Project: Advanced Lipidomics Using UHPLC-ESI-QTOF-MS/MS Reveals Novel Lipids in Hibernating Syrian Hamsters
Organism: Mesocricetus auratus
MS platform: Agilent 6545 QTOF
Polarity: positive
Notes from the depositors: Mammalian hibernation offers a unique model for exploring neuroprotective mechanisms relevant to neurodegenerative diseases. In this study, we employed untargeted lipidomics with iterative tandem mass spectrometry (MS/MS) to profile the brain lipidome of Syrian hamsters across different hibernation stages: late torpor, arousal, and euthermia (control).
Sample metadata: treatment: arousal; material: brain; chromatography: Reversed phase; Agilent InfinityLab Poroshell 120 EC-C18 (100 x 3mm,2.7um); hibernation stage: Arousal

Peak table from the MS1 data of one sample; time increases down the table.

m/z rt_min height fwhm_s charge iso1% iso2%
762.199 6.46 1.8e3 7 1 49 -
495.569 6.46 1.2e3 19 - - -
171.156 6.46 8.9e2 168 - - -
801.226 6.46 8.9e2 9 - - -
802.228 6.46 8.2e2 7 1 70 50
400.343 6.46 7.2e2 10 - - -
760.200 6.48 2.6e3 9 - - -
601.518 6.50 1.3e3 8 1 45 -
760.511 6.51 8.7e2 19 - - -
966.482 6.51 8.2e2 13 1 96 -
752.521 6.51 8.1e2 8 - - -
160.133 6.51 5.5e2 16 - - -
689.558 6.51 5.0e2 5 - - -
341.291 6.51 4.9e2 18 - - -
730.538 6.53 2.9e3 18 1 52 -
955.491 6.53 9.3e2 14 2 115 -
1231.763 6.53 7.3e2 7 1 63 -
214.982 6.53 5.3e2 134 - - -
211.144 6.53 5.0e2 21 - - -
657.235 6.55 2.3e3 7 - - -
856.501 6.55 1.4e3 9 - - -
338.255 6.55 7.1e2 179 - - -
1209.781 6.55 6.7e2 7 1 73 -
573.466 6.55 5.8e2 10 - - -
175.119 6.55 5.0e2 49 - - -
613.518 6.58 8.1e2 7 - - -
810.526 6.60 3.9e3 20 1 49 -
698.499 6.60 1.3e3 5 1 38 -
832.508 6.60 1.1e3 16 - - -
155.154 6.60 1.0e3 56 - - -
164.926 6.60 8.5e2 6 - - -
739.524 6.61 4.2e3 6 1 50 15
238.093 6.61 8.4e2 193 - - -
160.973 6.61 5.7e2 40 - - -
876.473 6.61 5.0e2 13 - - -
852.526 6.63 2.6e3 5 1 50 -
808.561 6.63 2.3e3 6 1 62 -
710.592 6.63 2.1e3 7 1 52 -
934.528 6.63 7.5e2 7 1 51 -
854.492 6.63 7.4e2 15 - - -
888.622 6.63 5.9e2 8 1 74 -
103.955 6.65 5.8e2 78 - - -
333.299 6.65 4.8e2 9 - - -
804.553 6.66 2.7e3 8 1 57 -
685.528 6.66 5.5e2 9 - - -
385.346 6.68 1.0e3 8 - - -
756.553 6.70 3.1e3 21 - - -
758.560 6.70 6.9e2 13 - - -
202.180 6.70 5.2e2 50 - - -
760.494 6.71 1.5e3 7 - - -
782.473 6.71 7.3e2 7 1 56 -
1115.310 6.71 6.6e2 6 1 110 97
838.538 6.73 1.3e3 7 1 49 -
728.524 6.73 7.9e2 7 - - -
1074.285 6.73 5.6e2 5 - - -
101.060 6.73 5.5e2 30 - - -
1076.284 6.73 5.4e2 4 1 64 -
769.548 6.73 4.8e2 8 - - -
144.927 6.74 6.5e2 58 - - -
792.554 6.74 6.0e2 15 - - -
107.967 6.74 4.9e2 7 - - -
611.538 6.78 7.1e2 7 1 61 -
951.244 6.78 6.7e2 6 1 70 103
910.218 6.78 6.1e2 5 1 81 69
832.498 6.79 9.5e2 5 1 78 -
551.503 6.81 1.4e3 7 1 35 -
718.538 6.81 7.9e2 18 - - -
762.507 6.83 1.0e3 7 - - -
746.613 6.83 6.6e2 4 - - -
152.144 6.83 6.0e2 58 - - -
234.185 6.86 8.1e2 172 - - -
497.466 6.86 6.5e2 36 - - -
828.550 6.86 5.7e2 9 - - -
714.507 6.88 8.1e2 7 1 53 -
171.155 6.88 7.8e2 22 - - -
822.527 6.88 6.0e2 17 1 44 -
132.138 6.88 4.9e2 49 - - -
754.537 6.89 5.5e2 7 1 71 -
455.348 6.91 5.2e2 105 - - -
818.569 6.93 6.1e2 13 - - -
228.984 6.93 6.0e2 62 - - -
880.585 6.94 1.4e3 8 1 65 -
361.272 6.94 6.0e2 10 - - -
160.133 6.94 5.4e2 26 - - -
577.519 6.98 3.9e3 9 1 44 10
241.003 6.98 1.6e3 217 - - -
859.530 6.98 1.6e3 9 1 47 -
856.583 6.98 1.3e3 10 - - -
881.512 6.98 8.6e2 10 1 58 -
911.564 6.99 5.3e2 6 - - -
651.535 7.01 1.3e3 8 1 40 -
202.962 7.01 7.2e2 102 - - -
226.989 7.01 5.8e2 19 - - -
768.553 7.03 8.9e2 11 1 60 -
933.546 7.03 6.1e2 6 1 81 -
764.522 7.04 2.9e3 8 1 48 28
164.924 7.04 1.0e3 57 - - -
495.488 7.04 7.6e2 28 - - -
122.054 7.04 6.1e2 37 - - -
787.529 7.04 5.6e2 28 - - -
782.569 7.06 2.0e3 10 - - -
381.338 7.06 5.6e2 14 - - -
172.096 7.06 5.4e2 40 - - -
371.228 7.06 5.0e2 27 - - -
269.034 7.06 4.9e2 22 - - -
428.377 7.08 6.8e2 37 - - -
543.488 7.08 6.1e2 5 - - -
786.524 7.09 1.0e3 33 - - -
752.601 7.09 7.3e2 7 - - -
132.102 7.09 5.7e2 56 - - -
119.049 7.09 4.9e2 29 - - -
730.618 7.11 1.5e3 8 1 52 -
551.504 7.11 1.1e3 8 - - -
645.497 7.11 6.3e2 48 - - -
610.576 7.11 5.3e2 22 - - -
568.541 7.13 2.6e3 9 1 44 -
838.538 7.13 2.1e3 8 1 62 19
730.538 7.13 1.3e3 11 1 61 -
510.488 7.13 7.9e2 9 - - -
492.478 7.13 6.5e2 8 - - -
532.469 7.13 5.9e2 7 - - -
511.490 7.13 5.1e2 4 - - -
776.525 7.13 4.9e2 8 - - -
309.227 7.14 7.8e2 138 - - -
400.344 7.14 6.4e2 22 - - -
382.281 7.14 5.2e2 90 - - -
352.976 7.14 4.9e2 12 - - -
603.534 7.16 2.9e3 8 1 47 -
178.124 7.16 1.0e3 10 - - -
907.528 7.16 5.4e2 9 1 69 -
814.538 7.18 1.5e3 10 1 47 -
885.546 7.18 9.8e2 12 1 83 -
398.232 7.18 7.1e2 93 - - -
445.372 7.19 1.1e3 8 - - -
101.096 7.19 5.0e2 12 - - -
572.451 7.23 9.3e2 64 - - -
814.606 7.24 2.0e3 11 1 46 -
713.567 7.24 1.9e3 15 - - -
914.637 7.24 1.3e3 7 1 53 -
445.307 7.24 8.4e2 19 - - -
875.499 7.24 6.3e2 7 - - -
559.430 7.24 6.0e2 4 - - -
852.621 7.24 5.7e2 6 - - -
334.223 7.24 5.1e2 77 - - -
794.569 7.26 2.1e3 8 1 66 31
793.496 7.26 1.5e3 8 1 58 -
953.509 7.26 8.1e2 7 1 58 -
761.627 7.26 8.0e2 7 - - -
1029.521 7.26 7.4e2 4 - - -
421.361 7.26 6.6e2 58 - - -
823.554 7.26 6.1e2 6 - - -
367.270 7.26 5.9e2 52 - - -
822.572 7.26 5.7e2 9 - - -
252.124 7.26 5.6e2 21 - - -
845.529 7.26 5.5e2 7 - - -
1039.523 7.26 5.2e2 8 - - -
1201.479 7.26 5.0e2 5 - - -
856.584 7.28 4.2e3 8 1 61 22
1013.530 7.28 2.0e3 8 1 54 -
651.534 7.28 1.9e3 8 1 52 -
1119.475 7.28 1.6e3 8 1 72 34
744.554 7.28 1.5e3 9 1 47 -
890.638 7.28 1.3e3 8 - - -
749.532 7.28 1.2e3 7 1 65 -
840.574 7.28 1.1e3 7 1 55 -
881.602 7.28 1.1e3 7 - - -
767.557 7.28 1.0e3 6 - - -
740.522 7.28 7.2e2 8 - - -
667.526 7.28 6.8e2 7 - - -
469.424 7.28 6.3e2 6 - - -
184.073 7.28 5.7e2 24 - - -
583.325 7.28 5.6e2 6 - - -
101.060 7.28 4.9e2 10 - - -
771.514 7.29 3.4e3 8 1 41 15
672.537 7.29 1.8e3 9 1 61 -
973.515 7.29 1.8e3 6 1 52 -
716.553 7.29 9.7e2 14 - - -
385.345 7.29 9.7e2 10 - - -
686.556 7.29 9.5e2 11 1 56 -
531.406 7.29 9.4e2 11 - - -
803.570 7.29 9.1e2 8 1 63 -
620.468 7.29 8.0e2 5 - - -
386.380 7.29 6.6e2 33 - - -
175.119 7.29 6.6e2 59 - - -
776.575 7.29 6.2e2 69 - - -
878.599 7.29 5.8e2 7 - - -
186.994 7.29 5.6e2 23 - - -
336.311 7.29 5.5e2 8 - - -
798.569 7.29 5.2e2 4 - - -
211.144 7.29 5.2e2 38 - - -
263.081 7.29 4.9e2 23 - - -
629.503 7.29 4.8e2 89 - - -
383.330 7.31 2.4e3 8 1 30 -
544.456 7.31 1.8e3 21 1 41 -
728.520 7.31 1.8e3 9 1 64 -
381.315 7.31 1.7e3 8 - - -
564.429 7.31 6.4e2 11 - - -
548.503 7.31 5.7e2 31 - - -
748.529 7.31 5.6e2 6 - - -
730.244 7.33 1.6e3 8 1 67 50
653.548 7.33 9.2e2 10 - - -
416.276 7.33 8.9e2 14 - - -
228.194 7.33 5.8e2 46 - - -
771.569 7.33 5.7e2 11 - - -
165.965 7.33 5.4e2 6 - - -
742.584 7.34 2.1e3 7 1 49 -
800.636 7.34 1.6e3 9 1 54 -
724.570 7.34 1.3e3 9 - - -
771.270 7.34 1.0e3 7 1 75 -
391.348 7.34 6.3e2 9 - - -
715.512 7.34 5.5e2 10 - - -
273.184 7.34 5.5e2 45 - - -
411.319 7.36 7.6e2 28 - - -
841.625 7.36 6.9e2 10 - - -
894.597 7.38 3.1e3 13 1 54 20
444.308 7.38 2.8e3 14 - - -
424.340 7.38 2.2e3 13 - - -
458.324 7.38 2.1e3 14 1 37 -
714.571 7.38 8.2e2 16 - - -
437.352 7.39 3.3e3 15 - - -
415.274 7.39 3.0e3 14 - - -
892.617 7.39 2.0e3 7 1 53 -
1090.437 7.39 1.2e3 16 - - -
700.570 7.39 1.1e3 9 1 57 -
590.598 7.39 1.0e3 28 1 56 -
699.551 7.39 9.7e2 17 - - -
666.603 7.39 7.6e2 28 1 55 -
665.443 7.39 5.3e2 7 - - -
1069.472 7.39 5.1e2 14 - - -
1172.438 7.39 4.9e2 9 1 82 -
984.492 7.41 3.2e3 16 1 63 19
882.601 7.41 2.7e3 11 1 64 25
940.653 7.41 1.2e3 9 1 69 -
682.555 7.41 9.6e2 12 1 67 46
965.485 7.41 7.3e2 15 - - -
896.478 7.41 5.5e2 22 - - -
770.571 7.41 5.2e2 10 - - -
752.521 7.41 4.9e2 6 - - -
518.493 7.43 2.7e3 9 1 49 -
758.624 7.43 2.2e3 8 1 56 -
722.554 7.43 1.9e3 8 1 48 -
965.250 7.43 8.9e2 5 - - -
1000.476 7.43 7.9e2 11 - - -
449.395 7.43 6.9e2 67 - - -
325.229 7.43 6.8e2 11 - - -
874.497 7.43 6.5e2 20 - - -
964.251 7.44 8.6e2 7 - - -
963.250 7.44 7.2e2 6 - - -
178.133 7.44 6.4e2 7 - - -
1612.128 7.44 6.2e2 5 1 112 -
987.470 7.44 5.8e2 13 - - -
624.501 7.44 5.1e2 7 - - -
844.524 7.46 1.8e3 9 1 44 -
913.528 7.46 1.2e3 8 1 50 -
1016.497 7.46 1.1e3 9 1 47 -
936.549 7.46 1.1e3 10 1 49 -
886.512 7.46 9.4e2 9 1 50 -
1091.440 7.46 8.8e2 18 - - -
574.461 7.46 5.7e2 5 - - -
1672.076 7.46 5.6e2 8 - - -
600.324 7.46 4.9e2 11 - - -
784.509 7.48 3.9e3 16 1 46 -
865.522 7.48 1.2e3 9 1 58 -
944.482 7.48 7.7e2 26 1 62 -
868.543 7.48 7.5e2 7 - - -
975.513 7.48 4.8e2 8 - - -
603.534 7.49 3.3e3 10 1 43 -
585.482 7.49 1.5e3 26 1 45 -
791.543 7.49 6.4e2 5 - - -
168.149 7.49 5.0e2 10 - - -
772.526 7.51 2.2e3 8 1 39 -
401.348 7.51 1.0e3 60 - - -
400.343 7.51 6.1e2 13 - - -
988.497 7.51 5.9e2 27 - - -
910.478 7.51 5.9e2 14 - - -
1596.893 7.51 5.3e2 6 - - -
301.221 7.51 4.9e2 27 - - -
828.474 7.53 1.1e3 14 1 50 -
797.529 7.53 1.1e3 11 1 50 -
164.926 7.53 6.4e2 13 - - -
279.158 7.53 5.6e2 22 - - -
336.311 7.53 5.4e2 101 - - -
1574.911 7.53 5.4e2 6 - - -
1235.843 7.54 3.9e3 7 1 72 31
850.606 7.54 1.4e3 9 1 56 -
746.511 7.54 9.8e2 7 - - -
843.512 7.54 5.9e2 5 - - -
829.014 7.54 5.7e2 9 - - -
413.265 7.54 4.9e2 12 - - -
485.440 7.54 4.8e2 13 - - -
627.534 7.56 3.2e3 9 1 48 -
857.600 7.56 1.7e3 8 - - -
1194.816 7.56 1.4e3 8 1 81 43
821.530 7.56 1.3e3 7 1 51 -
202.217 7.56 7.2e2 99 - - -
157.140 7.56 6.7e2 332 - - -
211.144 7.56 4.9e2 47 - - -
816.574 7.58 1.1e3 7 1 58 -
942.482 7.58 1.0e3 19 1 64 -
799.547 7.58 9.6e2 9 1 62 -
934.535 7.58 5.7e2 5 - - -
900.493 7.59 7.1e2 18 1 58 -
812.495 7.59 5.7e2 8 - - -
479.405 7.59 4.9e2 21 - - -
445.380 7.61 8.6e2 38 - - -
337.146 7.61 5.1e2 20 - - -
465.389 7.63 6.5e2 32 - - -
862.538 7.64 4.0e3 10 1 55 17
884.519 7.64 1.6e3 8 1 47 -
962.566 7.64 5.6e2 6 - - -
898.606 7.66 2.3e3 7 1 55 22
850.475 7.66 1.6e3 9 1 51 -
894.635 7.66 1.1e3 8 1 52 -
424.339 7.66 1.1e3 10 - - -
779.569 7.66 1.1e3 8 - - -
893.464 7.66 8.0e2 7 1 63 -
866.445 7.66 7.3e2 6 - - -
515.347 7.66 7.1e2 26 - - -
936.567 7.66 6.9e2 10 1 70 -
906.478 7.66 6.7e2 10 - - -
383.269 7.66 6.2e2 8 - - -
454.372 7.66 4.9e2 12 - - -
854.489 7.68 2.1e3 20 1 56 -
1528.035 7.68 1.0e3 6 1 122 57
848.478 7.68 9.9e2 10 - - -
870.540 7.68 9.9e2 22 - - -
802.477 7.68 8.5e2 7 - - -
252.159 7.68 5.9e2 26 - - -
457.288 7.68 5.1e2 20 - - -
996.433 7.69 1.7e3 9 1 56 -
868.617 7.69 1.7e3 7 1 65 -
916.484 7.69 8.9e2 8 1 66 -
462.289 7.69 6.4e2 97 - - -
939.542 7.69 5.1e2 7 - - -
122.055 7.69 5.0e2 8 - - -
457.410 7.71 6.1e2 46 - - -
228.195 7.71 5.0e2 4 - - -
1042.440 7.71 4.9e2 6 - - -
204.123 7.71 4.9e2 9 - - -
1553.061 7.71 4.8e2 6 - - -
832.508 7.73 3.5e3 21 1 52 -
834.219 7.73 1.1e3 14 1 83 88
936.492 7.73 8.8e2 31 1 59 -
875.245 7.74 1.0e3 11 1 60 58
772.628 7.76 2.7e3 7 1 50 -
858.599 7.76 2.7e3 9 1 67 30
726.588 7.76 2.6e3 8 1 61 -
754.618 7.76 2.4e3 7 1 55 -
916.652 7.76 1.0e3 10 1 71 -
846.597 7.76 7.7e2 23 - - -
659.514 7.76 7.4e2 25 - - -
1546.083 7.76 5.8e2 4 - - -
912.548 7.78 2.4e3 8 1 43 -
1564.129 7.78 1.9e3 5 1 92 42
794.612 7.78 1.6e3 9 1 56 -
846.540 7.78 1.3e3 10 1 54 -
950.509 7.78 1.2e3 8 1 57 -
896.550 7.78 9.7e2 9 1 55 -
1514.115 7.78 8.3e2 5 1 87 -
712.489 7.78 7.5e2 7 - - -
864.512 7.78 5.4e2 9 - - -
690.506 7.79 4.1e3 8 1 42 11
785.642 7.79 2.4e3 10 1 40 -
889.528 7.79 2.4e3 8 1 47 21
540.303 7.79 1.9e3 9 1 30 -
992.498 7.79 1.1e3 10 1 61 -
844.542 7.79 9.9e2 8 1 57 -
600.325 7.79 8.4e2 10 - - -
779.545 7.79 7.6e2 7 2 106 -
636.577 7.79 7.0e2 33 - - -
924.504 7.79 5.1e2 5 - - -
770.510 7.81 1.7e3 10 1 41 -
805.053 7.81 1.2e3 8 - - -
178.124 7.81 8.9e2 34 - - -
911.551 7.81 6.1e2 5 - - -
984.550 7.81 5.4e2 7 - - -
856.653 7.81 5.3e2 7 - - -
968.557 7.81 4.9e2 5 - - -
847.601 7.81 4.9e2 15 - - -
620.572 7.83 1.9e3 13 1 42 -
820.627 7.83 1.3e3 9 1 52 -
721.549 7.83 1.3e3 8 - - -
1572.099 7.83 6.2e2 5 1 133 -
768.551 7.83 5.4e2 9 - - -
748.528 7.84 3.5e3 10 1 56 19
798.644 7.84 2.2e3 10 1 52 -
780.634 7.84 1.7e3 8 1 45 -
922.565 7.84 8.4e2 7 - - -
100.112 7.84 5.7e2 190 - - -
877.494 7.84 5.6e2 10 - - -
465.331 7.84 5.3e2 99 - - -
1580.067 7.84 5.1e2 6 1 106 -
943.497 7.84 5.0e2 8 - - -
400.343 7.86 6.9e2 75 - - -
919.482 7.86 6.4e2 8 - - -
705.590 7.88 3.3e3 10 1 43 13
916.505 7.88 1.8e3 9 1 53 -
1022.448 7.88 1.5e3 10 1 56 -
826.607 7.88 1.4e3 9 1 49 -
856.506 7.88 1.2e3 27 1 50 -
